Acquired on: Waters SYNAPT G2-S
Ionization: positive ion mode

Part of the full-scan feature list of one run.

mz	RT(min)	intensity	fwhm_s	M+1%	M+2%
214.916	0.43	4.0e2	23	-	-
339.832	0.51	2.2e2	16	-	-
144.983	0.51	2.0e2	32	-	-
365.103	0.77	2.4e3	20	-	-
166.085	0.85	2.1e3	28	-	-
142.948	0.85	1.6e3	13	-	-
173.080	0.91	1.9e3	28	-	-
149.023	0.91	6.9e2	23	-	-
184.978	0.91	6.6e2	23	-	-
236.997	0.99	2.5e3	20	-	-
131.930	0.99	1.7e3	15	-	-
193.930	0.99	1.4e3	61	-	-
432.009	0.99	1.1e3	20	-	-
135.002	0.99	1.1e3	25	-	-
115.956	0.99	1.0e3	20	-	-
133.927	0.99	7.0e2	20	-	-
179.948	0.99	6.1e2	17	-	-
453.992	0.99	4.3e2	20	-	-
212.974	0.99	4.2e2	15	-	-
143.950	0.99	3.6e2	48	-	-
128.986	1.04	4.0e3	17	-	-
136.931	1.04	3.0e3	45	-	-
130.966	1.04	2.9e3	20	8	-
291.987	1.04	2.7e3	17	-	-
110.976	1.04	2.6e3	17	-	-
112.956	1.04	2.5e3	307	-	-
173.961	1.04	2.3e3	20	-	-
219.017	1.04	1.9e3	20	-	-
145.966	1.04	1.9e3	28	-	-
226.962	1.04	1.8e3	17	-	-
538.124	1.04	1.8e3	23	-	-
223.938	1.04	1.7e3	17	-	-
173.012	1.04	1.6e3	17	-	-
179.048	1.04	1.6e3	28	-	-
409.082	1.04	1.6e3	25	-	-
242.561	1.04	1.6e3	17	-	-
326.055	1.04	1.5e3	17	-	-
335.975	1.04	1.4e3	17	-	-
231.044	1.04	1.4e3	20	-	-
174.992	1.04	1.2e3	17	-	-
153.911	1.04	1.2e3	28	-	-
233.980	1.04	1.1e3	20	-	-
263.956	1.04	1.1e3	20	-	-
242.982	1.04	9.8e2	25	-	-
299.931	1.04	9.4e2	20	-	-
100.991	1.04	9.4e2	25	-	-
132.987	1.04	8.6e2	20	-	-
257.076	1.04	8.5e2	33	-	-
133.930	1.04	6.8e2	25	-	-
140.986	1.04	6.0e2	15	-	-
215.971	1.04	5.9e2	25	-	-
278.570	1.04	5.7e2	12	-	-
219.967	1.04	5.7e2	15	-	-
239.939	1.04	4.3e2	15	-	-
245.920	1.04	4.2e2	25	-	-
299.567	1.04	3.7e2	23	-	-
139.956	1.04	3.6e2	40	-	-
187.977	1.04	3.5e2	23	-	-
446.892	1.04	3.2e2	23	-	-
275.566	1.10	3.6e3	20	36	-
269.566	1.10	1.3e3	23	-	-
131.951	1.10	1.3e3	36	-	-
199.960	1.10	1.2e3	20	-	-
101.976	1.10	1.0e3	20	-	-
243.043	1.10	7.1e2	15	-	-
155.950	1.10	6.8e2	28	-	-
195.930	1.10	6.7e2	33	-	-
233.058	1.10	6.7e2	20	-	-
235.020	1.10	6.4e2	20	-	-
129.971	1.10	6.2e2	28	-	-
154.967	1.10	5.9e2	53	-	-
183.945	1.10	5.2e2	28	-	-
211.941	1.10	5.0e2	32	-	-
251.936	1.10	4.8e2	45	-	-
185.892	1.10	4.6e2	44	-	-
127.956	1.10	3.4e2	40	-	-
114.965	1.10	3.1e2	60	-	-
118.921	1.10	3.0e2	32	-	-
267.057	1.18	1.5e3	16	-	-
123.056	1.18	1.4e3	16	-	-
192.942	1.18	6.9e2	20	-	-
197.903	1.18	6.2e2	48	-	-
213.887	1.18	3.7e2	48	-	-
169.932	1.18	3.6e2	53	-	-
183.921	1.18	2.9e2	36	-	-
168.917	1.18	2.6e2	44	-	-
341.930	1.24	4.4e2	43	-	-
258.896	1.24	3.2e2	41	-	-
159.983	1.24	2.1e2	28	-	-
156.981	1.32	3.0e3	16	-	-
267.932	1.32	1.4e3	16	-	-
138.970	1.32	8.6e2	28	-	-
225.073	1.32	7.5e2	28	-	-
176.065	1.32	7.0e2	23	-	-
275.006	1.32	6.9e2	23	-	-
191.931	1.32	6.2e2	36	-	-
169.906	1.32	5.2e2	53	-	-
199.941	1.32	3.7e2	21	-	-
141.970	1.32	3.3e2	31	-	-
281.949	1.32	3.2e2	20	-	-
